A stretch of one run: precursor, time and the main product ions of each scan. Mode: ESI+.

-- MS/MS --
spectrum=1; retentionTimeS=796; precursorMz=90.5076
m/e  Relative
78.001  35
79.000  276
79.997  39
83.998  25
87.006  28
88.005  1000
89.003  99

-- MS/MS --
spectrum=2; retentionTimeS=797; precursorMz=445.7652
m/e  Relative
86.097  832
125.000  567
154.999  262
163.016  461
170.999  212
181.020  223
184.076  1000
201.000  223
211.025  230
217.049  232
229.003  298
275.063  217
276.068  215
303.090  223
382.171  412
384.171  212
385.167  601
445.768  348

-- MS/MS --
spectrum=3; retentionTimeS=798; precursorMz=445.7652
m/e  Relative
85.100  107
86.096  287
124.998  235
140.986  134
163.015  171
164.997  140
166.062  115
167.008  159
170.989  103
176.998  96
184.074  1000
191.000  101
199.007  97
229.052  124
285.116  102
382.171  159
383.169  213
385.170  204

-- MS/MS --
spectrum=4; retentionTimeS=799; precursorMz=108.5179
m/e  Relative
77.999  161
79.016  259
86.008  224
87.005  1000
89.009  231
90.010  252
97.951  182
98.018  420
105.016  245

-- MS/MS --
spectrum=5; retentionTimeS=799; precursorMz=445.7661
m/e  Relative
86.097  579
125.000  287
157.016  199
163.015  317
168.996  197
178.996  211
184.074  1000
186.983  204
189.006  243
193.027  176
193.052  194
199.000  303
275.057  183
382.167  264
383.168  629
384.163  201
385.166  382
387.165  194

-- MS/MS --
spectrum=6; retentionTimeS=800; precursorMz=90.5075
m/e  Relative
78.001  259
79.000  351
79.999  103
81.953  34
82.997  97
83.999  57
87.005  950
87.980  56
88.005  1000
89.003  59

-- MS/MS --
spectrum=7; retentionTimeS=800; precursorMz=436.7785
m/e  Relative
86.097  73
123.116  23
125.001  62
163.016  67
184.074  22
191.037  22
237.081  26
267.272  26
341.235  31
367.195  1000
368.198  176
369.204  29
371.194  26
417.263  25
436.779  384

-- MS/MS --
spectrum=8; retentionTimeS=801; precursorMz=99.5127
m/e  Relative
74.938  67
78.000  93
79.001  49
83.999  67
87.004  397
88.006  554
89.001  166
92.004  49
96.011  71
97.010  1000
97.977  31
98.006  180

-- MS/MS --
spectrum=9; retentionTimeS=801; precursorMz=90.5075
m/e  Relative
77.014  55
78.000  339
78.999  212
79.018  89
79.998  22
82.994  44
84.993  34
87.004  1000
87.118  25
87.979  34
88.005  573
89.001  58

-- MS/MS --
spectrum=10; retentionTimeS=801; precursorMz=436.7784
m/e  Relative
81.069  24
86.097  70
125.001  47
163.016  51
184.075  32
367.194  1000
368.198  199
369.204  34
385.197  24
413.805  22
436.779  369

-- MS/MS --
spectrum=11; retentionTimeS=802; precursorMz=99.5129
m/e  Relative
77.998  230
78.997  195
82.996  138
87.005  857
88.003  1000
89.002  345
89.045  259
94.000  213
96.000  201
96.011  305
97.011  672
98.006  908

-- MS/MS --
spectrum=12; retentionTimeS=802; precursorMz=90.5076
m/e  Relative
77.998  204
79.000  193
79.019  75
80.000  47
82.996  26
83.997  26
87.004  1000
88.005  214

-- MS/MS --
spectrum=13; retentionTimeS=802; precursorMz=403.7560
m/e  Relative
118.921  107
136.932  311
174.946  109
192.958  178
210.966  131
213.017  129
252.875  113
335.168  198
339.743  111
343.199  580
361.205  182
367.193  511
368.199  224
389.761  104
390.251  127
401.737  269
402.251  196
403.759  1000

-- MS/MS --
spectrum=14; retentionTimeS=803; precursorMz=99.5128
m/e  Relative
77.999  389
79.997  135
85.120  45
87.006  1000
88.004  353
88.022  57
89.003  303
89.986  111
90.004  94
90.948  78
95.986  148
96.012  164
97.011  697
98.004  221

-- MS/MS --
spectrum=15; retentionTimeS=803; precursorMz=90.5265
m/e  Relative
77.999  293
78.981  32
78.999  179
82.999  104
84.003  28
87.005  1000
88.005  337
88.023  56
89.006  28

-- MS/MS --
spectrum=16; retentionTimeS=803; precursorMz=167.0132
m/e  Relative
84.960  831
85.963  28
86.046  35
101.016  37
102.969  33
118.076  28
120.024  39
125.960  30
125.987  1000
126.139  34
126.967  23
128.969  36
141.961  29
143.998  602
144.961  28
153.995  25
162.000  27
167.013  27

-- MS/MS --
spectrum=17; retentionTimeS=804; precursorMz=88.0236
m/e  Relative
77.002  349
77.999  745
79.021  113
83.000  358
84.997  226
85.028  245
86.008  1000

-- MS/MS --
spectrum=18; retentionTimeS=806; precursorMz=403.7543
m/e  Relative
210.967  183
231.068  140
236.939  133
272.865  137
328.921  140
328.964  147
334.910  133
341.422  147
343.198  1000
343.412  126
344.202  270
358.298  144
361.206  410
367.199  960
380.746  169
401.737  554
402.227  155
403.758  924

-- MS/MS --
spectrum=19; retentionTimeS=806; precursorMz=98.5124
m/e  Relative
77.999  722
79.997  114
86.009  124
87.004  1000
88.004  111
90.008  104
95.011  60
95.947  54
96.008  450
97.010  292

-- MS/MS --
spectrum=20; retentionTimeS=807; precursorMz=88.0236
m/e  Relative
78.000  268
82.000  435
86.007  1000

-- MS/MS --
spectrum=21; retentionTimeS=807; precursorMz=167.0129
m/e  Relative
84.961  1000
95.967  36
102.969  55
106.953  31
116.964  38
125.952  40
125.986  804
126.972  42
133.987  30
135.046  34
141.970  35
143.998  382
147.034  35
148.994  33
151.009  35
153.965  30
155.057  38
162.009  80

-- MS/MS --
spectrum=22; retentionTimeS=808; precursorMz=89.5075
m/e  Relative
77.003  23
77.999  382
78.998  26
81.999  30
82.997  64
83.997  29
87.004  1000
88.006  87

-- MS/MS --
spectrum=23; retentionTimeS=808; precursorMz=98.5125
m/e  Relative
77.001  66
77.999  169
82.996  88
87.004  1000
88.004  83
89.001  97
96.009  317
97.010  288

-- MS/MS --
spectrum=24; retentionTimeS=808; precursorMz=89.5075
m/e  Relative
77.004  42
77.999  463
82.997  104
83.998  22
86.008  55
87.004  1000
88.005  32

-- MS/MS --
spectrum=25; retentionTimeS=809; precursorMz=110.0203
m/e  Relative
77.000  29
77.999  311
82.001  38
82.998  108
86.007  80
87.005  1000
88.006  37
90.007  50
95.011  27
96.010  282
97.011  40
98.014  89
99.013  279
99.947  64
100.013  23
105.015  23
110.023  23

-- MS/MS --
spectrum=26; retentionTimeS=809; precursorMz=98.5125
m/e  Relative
77.002  37
77.999  306
79.000  32
82.998  97
86.008  68
87.005  1000
87.989  38
88.005  112
89.006  48
90.008  38
90.888  22
90.989  31
95.012  43
96.008  318
97.011  145

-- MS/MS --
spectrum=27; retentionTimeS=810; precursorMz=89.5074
m/e  Relative
77.005  24
77.999  262
82.997  35
86.007  74
87.004  1000
88.004  21

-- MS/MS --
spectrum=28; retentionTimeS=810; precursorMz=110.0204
m/e  Relative
77.002  41
78.000  331
82.997  115
86.007  104
87.005  1000
88.005  41
90.947  24
95.012  22
96.010  300
97.009  54
98.016  73
99.014  469
99.948  74
110.020  51

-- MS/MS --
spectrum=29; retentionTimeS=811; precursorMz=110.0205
m/e  Relative
77.001  28
77.999  505
81.999  32
82.998  84
86.006  66
87.005  1000
88.005  26
90.008  59
96.010  346
98.016  97
99.013  299
99.948  92
100.014  35

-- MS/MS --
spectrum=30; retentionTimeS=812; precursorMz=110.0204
m/e  Relative
77.002  35
77.999  362
82.997  99
86.007  48
87.005  1000
88.005  36
90.009  72
95.011  26
96.010  270
97.000  27
97.011  25
98.014  70
99.013  354
99.948  52
100.017  24
110.021  48

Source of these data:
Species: Mus musculus
Acquired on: Bruker impact HD (Q-TOF)
Study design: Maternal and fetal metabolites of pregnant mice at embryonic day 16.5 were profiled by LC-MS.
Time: embryonic day 16.5
Study: Maternal and fetal metabolites GF/SPF E16.5 (mouse)
